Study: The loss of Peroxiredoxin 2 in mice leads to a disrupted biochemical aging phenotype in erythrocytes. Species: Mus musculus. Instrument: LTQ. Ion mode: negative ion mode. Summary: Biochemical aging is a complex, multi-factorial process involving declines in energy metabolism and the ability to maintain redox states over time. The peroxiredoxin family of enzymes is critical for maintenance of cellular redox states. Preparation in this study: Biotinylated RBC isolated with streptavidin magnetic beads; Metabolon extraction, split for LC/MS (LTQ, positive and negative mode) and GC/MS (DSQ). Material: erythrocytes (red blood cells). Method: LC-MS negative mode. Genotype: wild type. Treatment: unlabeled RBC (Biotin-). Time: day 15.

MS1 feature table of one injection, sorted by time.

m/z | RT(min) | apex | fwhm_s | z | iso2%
343.1 | 4.02 | 1.6e3 | 3 | - | -
429.6 | 4.02 | 1.6e3 | 6 | - | -
389.3 | 4.02 | 3.4e3 | 2 | - | -
683.6 | 4.02 | 3.2e3 | 2 | 1 | -
791.6 | 4.02 | 3.0e3 | 3 | - | -
326.5 | 4.02 | 2.7e3 | 6 | - | -
451.8 | 4.02 | 2.6e3 | 3 | - | -
237.1 | 4.02 | 2.6e3 | 7 | - | -
388.0 | 4.02 | 2.4e3 | 3 | - | -
397.8 | 4.02 | 2.2e3 | 2 | - | -
296.3 | 4.02 | 1.9e3 | 4 | - | -
506.6 | 4.02 | 1.7e3 | 5 | - | -
722.6 | 4.02 | 1.6e3 | 3 | - | -
401.7 | 4.03 | 3.6e3 | 2 | - | -
374.6 | 4.03 | 3.4e3 | 4 | - | -
588.5 | 4.03 | 3.2e3 | 3 | - | -
216.2 | 4.03 | 2.7e3 | 10 | - | -
331.4 | 4.03 | 2.5e3 | 3 | - | -
478.6 | 4.03 | 2.4e3 | 4 | - | -
430.9 | 4.03 | 2.4e3 | 3 | - | -
363.2 | 4.03 | 2.3e3 | 7 | - | -
492.3 | 4.03 | 2.2e3 | 2 | - | -
450.8 | 4.03 | 2.0e3 | 3 | - | -
245.9 | 4.03 | 2.0e3 | 3 | - | -
433.6 | 4.03 | 1.7e3 | 4 | - | -
506.9 | 4.03 | 1.6e3 | 4 | - | -
441.8 | 4.03 | 1.6e3 | 5 | - | -
599.8 | 4.03 | 1.6e3 | 4 | - | -
359.3 | 4.03 | 1.5e3 | 4 | - | -
561.2 | 4.03 | 1.5e3 | 3 | - | -
383.2 | 4.03 | 1.5e3 | 5 | - | -
488.7 | 4.03 | 1.4e3 | 7 | - | -
596.7 | 4.03 | 1.4e3 | 4 | - | -
618.8 | 4.03 | 1.4e3 | 3 | - | -
253.2 | 4.04 | 1.4e4 | 3 | - | -
220.0 | 4.04 | 1.2e4 | 3 | - | -
587.7 | 4.04 | 6.6e3 | 3 | 1 | -
316.2 | 4.04 | 6.6e3 | 3 | - | -
221.0 | 4.04 | 3.4e3 | 3 | - | -
461.2 | 4.04 | 2.8e3 | 3 | - | -
476.7 | 4.04 | 2.3e3 | 3 | - | -
675.9 | 4.04 | 2.3e3 | 4 | - | -
338.6 | 4.04 | 2.3e3 | 5 | - | -
595.7 | 4.04 | 2.2e3 | 3 | - | -
392.6 | 4.04 | 2.2e3 | 7 | - | -
234.2 | 4.04 | 2.1e3 | 5 | - | -
272.3 | 4.04 | 2.1e3 | 8 | - | -
595.0 | 4.04 | 2.0e3 | 4 | - | -
622.0 | 4.04 | 2.0e3 | 3 | - | -
414.5 | 4.04 | 1.9e3 | 3 | - | -
403.4 | 4.04 | 1.9e3 | 3 | - | -
381.2 | 4.04 | 1.9e3 | 2 | - | -
586.5 | 4.04 | 1.8e3 | 6 | - | -
464.6 | 4.04 | 1.6e3 | 2 | - | -
471.3 | 4.04 | 1.5e3 | 4 | - | -
573.6 | 4.04 | 1.5e3 | 2 | - | -
423.6 | 4.04 | 1.4e3 | 7 | - | -
396.8 | 4.04 | 1.4e3 | 5 | - | -
248.1 | 4.04 | 1.3e3 | 8 | - | -
203.2 | 4.04 | 6.9e3 | 3 | - | -
176.0 | 4.04 | 5.7e3 | 2 | - | -
328.7 | 4.04 | 5.2e3 | 12 | - | -
417.2 | 4.04 | 4.9e3 | 2 | - | -
218.1 | 4.04 | 4.4e3 | 4 | - | -
330.6 | 4.04 | 3.2e3 | 19 | - | -
226.1 | 4.04 | 3.0e3 | 5 | - | -
502.3 | 4.04 | 2.9e3 | 8 | - | -
427.1 | 4.04 | 2.8e3 | 5 | - | -
479.3 | 4.04 | 2.7e3 | 5 | - | -
327.2 | 4.04 | 2.6e3 | 8 | - | -
345.0 | 4.04 | 2.6e3 | 4 | - | -
235.0 | 4.04 | 2.5e3 | 3 | - | -
448.9 | 4.04 | 2.2e3 | 3 | - | -
484.9 | 4.04 | 2.1e3 | 3 | - | -
236.2 | 4.04 | 2.1e3 | 4 | - | -
735.1 | 4.04 | 2.0e3 | 4 | - | -
415.7 | 4.04 | 1.9e3 | 6 | - | -
435.3 | 4.04 | 1.6e3 | 3 | - | -
358.2 | 4.04 | 1.6e3 | 4 | - | -
503.5 | 4.04 | 1.6e3 | 2 | - | -
526.2 | 4.04 | 1.6e3 | 3 | - | -
379.0 | 4.04 | 1.5e3 | 2 | - | -
291.2 | 4.04 | 1.5e3 | 5 | - | -
528.8 | 4.04 | 1.3e3 | 3 | - | -
440.3 | 4.05 | 4.5e3 | 6 | - | -
418.7 | 4.05 | 3.4e3 | 2 | - | -
386.9 | 4.05 | 3.4e3 | 2 | - | -
126.2 | 4.05 | 3.0e3 | 7 | - | -
373.1 | 4.05 | 3.0e3 | 4 | - | -
341.1 | 4.05 | 2.9e3 | 3 | - | -
174.3 | 4.05 | 2.8e3 | 4 | - | -
432.4 | 4.05 | 2.3e3 | 2 | - | -
550.4 | 4.05 | 2.2e3 | 2 | - | -
658.6 | 4.05 | 2.1e3 | 4 | - | -
444.8 | 4.05 | 2.0e3 | 7 | - | -
263.0 | 4.05 | 1.8e3 | 3 | - | -
325.4 | 4.05 | 1.8e3 | 4 | - | -
427.6 | 4.05 | 1.7e3 | 4 | - | -
800.8 | 4.05 | 1.7e3 | 3 | 1 | -
559.6 | 4.05 | 1.7e3 | 6 | - | -
558.1 | 4.05 | 1.6e3 | 4 | - | -
308.2 | 4.05 | 1.6e3 | 2 | - | -
360.1 | 4.05 | 1.5e3 | 2 | - | -
485.7 | 4.05 | 1.5e3 | 3 | - | -
730.8 | 4.05 | 1.5e3 | 2 | - | -
469.6 | 4.05 | 1.4e3 | 4 | - | -
206.2 | 4.06 | 3.2e3 | 3 | - | -
395.6 | 4.06 | 2.4e3 | 5 | - | -
265.0 | 4.06 | 2.4e3 | 10 | - | -
793.7 | 4.06 | 1.8e3 | 2 | - | -
324.2 | 4.06 | 1.8e3 | 3 | - | -
459.8 | 4.06 | 1.7e3 | 6 | - | -
535.0 | 4.06 | 1.6e3 | 3 | - | -
608.1 | 4.06 | 1.5e3 | 5 | - | -
573.2 | 4.06 | 1.5e3 | 3 | - | -
711.9 | 4.06 | 1.3e3 | 3 | - | -
490.7 | 4.06 | 1.3e3 | 3 | - | -
650.7 | 4.07 | 1.7e3 | 2 | - | -
510.5 | 4.07 | 1.4e3 | 3 | - | -
371.0 | 4.07 | 3.0e3 | 3 | - | -
372.3 | 4.07 | 2.5e3 | 3 | - | -
286.3 | 4.07 | 1.9e3 | 1 | - | -
287.1 | 4.07 | 1.7e3 | 2 | - | -
340.5 | 4.07 | 1.7e3 | 14 | - | -
380.4 | 4.07 | 1.6e3 | 2 | - | -
240.0 | 4.07 | 1.4e3 | 4 | - | -
667.4 | 4.07 | 1.3e3 | 4 | - | -
481.1 | 4.07 | 1.3e3 | 6 | - | -
587.8 | 4.08 | 6.9e3 | 2 | - | -
302.1 | 4.08 | 2.6e3 | 3 | - | -
314.4 | 4.08 | 2.3e3 | 3 | - | -
344.4 | 4.08 | 2.0e3 | 3 | - | -
611.2 | 4.08 | 1.4e3 | 3 | - | -
439.0 | 4.08 | 1.4e3 | 5 | - | -
664.3 | 4.09 | 1.2e4 | 2 | 1 | 12
500.7 | 4.09 | 2.7e3 | 5 | - | -
604.1 | 4.09 | 2.7e3 | 4 | 1 | -
350.5 | 4.09 | 2.1e3 | 17 | - | -
354.8 | 4.09 | 2.0e3 | 3 | - | -
444.1 | 4.09 | 1.9e3 | 2 | - | -
385.9 | 4.09 | 1.7e3 | 3 | - | -
448.3 | 4.09 | 1.6e3 | 4 | - | -
362.6 | 4.09 | 1.4e3 | 3 | - | -
453.1 | 4.09 | 1.3e3 | 3 | - | -
532.9 | 4.09 | 2.6e3 | 4 | - | -
686.1 | 4.09 | 2.4e3 | 3 | 1 | -
329.1 | 4.09 | 2.4e3 | 3 | - | -
386.6 | 4.09 | 2.2e3 | 4 | - | -
294.4 | 4.09 | 2.1e3 | 10 | - | -
373.9 | 4.09 | 1.3e3 | 5 | - | -
418.2 | 4.10 | 3.6e3 | 3 | - | -
174.2 | 4.10 | 2.8e3 | 5 | - | -
344.0 | 4.10 | 2.5e3 | 3 | - | -
448.7 | 4.10 | 2.3e3 | 2 | - | -
456.6 | 4.10 | 1.7e3 | 5 | - | -
365.2 | 4.12 | 2.0e3 | 5 | - | -
381.6 | 4.12 | 1.8e3 | 4 | - | -
523.9 | 4.12 | 1.7e3 | 13 | - | -
335.4 | 4.12 | 1.6e3 | 5 | - | -
500.0 | 4.12 | 1.5e3 | 4 | - | -
341.5 | 4.12 | 1.5e3 | 4 | - | -
586.3 | 4.12 | 1.4e3 | 6 | - | -
366.4 | 4.12 | 1.4e3 | 5 | - | -
569.9 | 4.12 | 1.4e3 | 3 | - | -
250.2 | 4.12 | 3.0e3 | 5 | - | -
272.9 | 4.12 | 2.8e3 | 6 | - | -
280.3 | 4.12 | 2.6e3 | 11 | - | -
326.5 | 4.12 | 2.5e3 | 5 | - | -
501.8 | 4.12 | 1.9e3 | 8 | - | -
390.5 | 4.12 | 1.6e3 | 4 | - | -
669.5 | 4.12 | 1.5e3 | 2 | - | -
542.5 | 4.12 | 1.4e3 | 4 | - | -
345.5 | 4.13 | 2.2e3 | 9 | 1 | -
502.7 | 4.13 | 1.8e3 | 3 | - | -
378.7 | 4.13 | 1.8e3 | 3 | - | -
660.7 | 4.13 | 1.5e3 | 3 | - | -
540.0 | 4.13 | 1.5e3 | 3 | - | -
552.7 | 4.13 | 1.4e3 | 4 | - | -
314.9 | 4.14 | 4.8e3 | 3 | - | -
328.8 | 4.14 | 3.8e3 | 7 | - | -
415.2 | 4.14 | 1.9e3 | 5 | - | -
624.3 | 4.14 | 1.5e3 | 4 | - | -
399.8 | 4.14 | 1.4e3 | 3 | - | -
443.5 | 4.14 | 1.3e3 | 3 | - | -
312.6 | 4.15 | 5.1e3 | 12 | - | -
454.9 | 4.15 | 1.5e3 | 2 | - | -
412.1 | 4.15 | 1.4e3 | 11 | - | -
323.1 | 4.15 | 1.4e3 | 2 | - | -
313.2 | 4.15 | 6.0e3 | 6 | 1 | -
432.3 | 4.15 | 2.1e3 | 3 | - | -
309.2 | 4.15 | 1.9e3 | 8 | - | -
612.4 | 4.15 | 1.3e3 | 9 | - | -
429.7 | 4.15 | 1.3e3 | 5 | - | -
342.9 | 4.16 | 2.8e3 | 5 | - | -
484.6 | 4.16 | 2.2e3 | 5 | - | -
373.7 | 4.16 | 2.0e3 | 8 | - | -
446.0 | 4.16 | 1.4e3 | 7 | - | -
442.7 | 4.16 | 1.4e3 | 5 | - | -
162.1 | 4.17 | 1.3e4 | 4 | - | -
114.2 | 4.17 | 3.4e3 | 62 | - | -
